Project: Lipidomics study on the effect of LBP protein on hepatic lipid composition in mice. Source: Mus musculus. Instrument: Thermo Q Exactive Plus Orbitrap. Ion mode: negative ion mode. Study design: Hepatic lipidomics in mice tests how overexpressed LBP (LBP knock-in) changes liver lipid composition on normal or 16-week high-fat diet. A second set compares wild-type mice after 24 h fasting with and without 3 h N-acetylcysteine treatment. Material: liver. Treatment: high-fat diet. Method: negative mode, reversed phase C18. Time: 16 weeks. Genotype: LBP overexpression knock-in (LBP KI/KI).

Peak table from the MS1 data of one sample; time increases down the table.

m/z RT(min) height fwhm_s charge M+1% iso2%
252.7757 17.25 1.0e5 8 - - -
384.8589 17.25 8.9e4 12 - - -
375.8749 17.25 8.8e4 8 - - -
462.8751 17.25 8.8e4 11 - - -
512.1630 17.25 8.8e4 10 - - -
296.8878 17.25 8.4e4 7 - - -
588.8938 17.25 7.5e4 10 - - -
514.8894 17.25 6.8e4 10 - - -
436.8746 17.25 6.6e4 6 - - -
298.8850 17.25 6.5e4 8 - - -
443.8622 17.25 6.0e4 7 - - -
398.8514 17.25 5.2e4 6 - - -
468.8931 17.25 5.0e4 38 - - -
444.8879 17.25 4.9e4 8 - - -
578.8651 17.25 4.8e4 7 - - -
432.8619 17.25 4.5e4 6 - - -
453.9379 17.25 4.3e4 7 - - -
215.0277 17.25 4.1e4 37 - - -
262.8045 17.25 4.0e4 7 - - -
924.8315 17.28 2.6e5 6 - - -
257.2102 17.28 6.5e4 70 - - -
415.1064 17.28 4.0e4 18 - - -
229.8723 17.30 1.7e5 170 - - -
214.9522 17.30 6.3e4 75 - - -
417.2100 17.30 4.1e4 35 - - -
362.7336 17.32 1.2e5 6 - - -
405.2647 17.32 7.2e4 5 - - -
378.2731 17.32 6.7e4 5 - - -
271.1532 17.32 5.0e4 116 - - -
361.1607 17.35 1.9e5 10 - - -
221.1527 17.35 8.9e4 34 - - -
282.2499 17.35 5.6e4 105 - - -
364.7303 17.35 5.4e4 11 - - -
205.0236 17.35 5.2e4 192 - - -
323.1841 17.35 4.3e4 176 - - -
323.2204 17.35 3.8e4 20 - - -
946.8757 17.39 1.6e5 5 1 55 -
214.9921 17.39 6.0e4 21 - - -
283.1530 17.39 4.4e4 62 - - -
308.9139 17.44 8.9e4 11 - - -
514.8897 17.44 7.2e4 11 - - -
316.8723 17.44 5.3e4 24 - - -
530.8620 17.44 4.5e4 28 - - -
400.9062 17.44 4.3e4 35 - - -
568.8367 17.44 4.2e4 7 - - -
256.8608 17.44 4.2e4 7 - - -
578.8655 17.46 6.1e4 37 - - -
262.8044 17.46 4.8e4 102 - - -
452.8459 17.46 4.4e4 33 - - -
317.1582 17.46 3.9e4 27 - - -
442.8909 17.48 1.8e5 10 - - -
520.9065 17.48 1.6e5 10 - - -
588.8941 17.48 8.9e4 33 - - -
368.8873 17.48 6.4e4 11 - - -
436.8744 17.48 5.6e4 43 - - -
254.9150 17.48 4.3e4 19 - - -
960.8907 17.51 2.5e5 5 1 83 -
510.8778 17.51 1.2e5 10 - - -
562.1454 17.51 5.6e4 11 - - -
444.8882 17.51 5.6e4 38 - - -
493.8494 17.51 5.5e4 8 - - -
300.8999 17.51 5.1e4 29 - - -
341.1942 17.51 4.0e4 34 - - -
919.7049 17.53 1.5e5 26 1 75 49
275.8776 17.53 6.7e4 95 - - -
214.9887 17.53 5.2e4 12 - - -
277.1425 17.53 3.9e4 7 - - -
377.7079 17.55 1.2e5 20 - - -
215.0236 17.55 7.5e4 89 - - -
513.3759 17.55 6.6e4 154 - - -
285.1686 17.55 4.4e4 149 - - -
215.0304 17.55 4.3e4 8 - - -
499.3259 17.55 4.1e4 63 - - -
239.0905 17.57 8.9e4 122 - - -
331.1739 17.57 4.3e4 218 - - -
431.2255 17.57 4.2e4 49 - - -
444.3017 17.57 4.1e4 16 - - -
275.1117 17.57 4.0e4 146 - - -
289.9297 17.57 3.9e4 56 - - -
264.7647 17.60 2.9e5 182 - - -
375.7111 17.60 2.0e5 24 - - -
216.0046 17.60 1.6e5 18 - - -
358.6979 17.60 1.5e5 11 - - -
283.7762 17.60 1.1e5 11 - - -
379.7067 17.60 9.7e4 40 - - -
285.7729 17.60 8.5e4 20 - - -
207.8679 17.60 5.2e4 47 - - -
223.0955 17.62 5.8e4 89 - - -
413.8862 17.62 5.4e4 70 - - -
374.9040 17.64 1.6e5 45 - - -
443.8623 17.64 7.5e4 35 - - -
504.8614 17.64 4.8e4 23 - - -
432.8620 17.66 6.5e4 39 - - -
333.9358 17.66 5.6e4 37 - - -
366.8720 17.66 5.4e4 64 - - -
987.7847 17.66 5.3e4 22 - - -
376.9009 17.66 5.3e4 80 - - -
434.8593 17.66 4.5e4 47 - - -
323.9070 17.66 4.5e4 34 - - -
575.8603 17.66 4.4e4 16 - - -
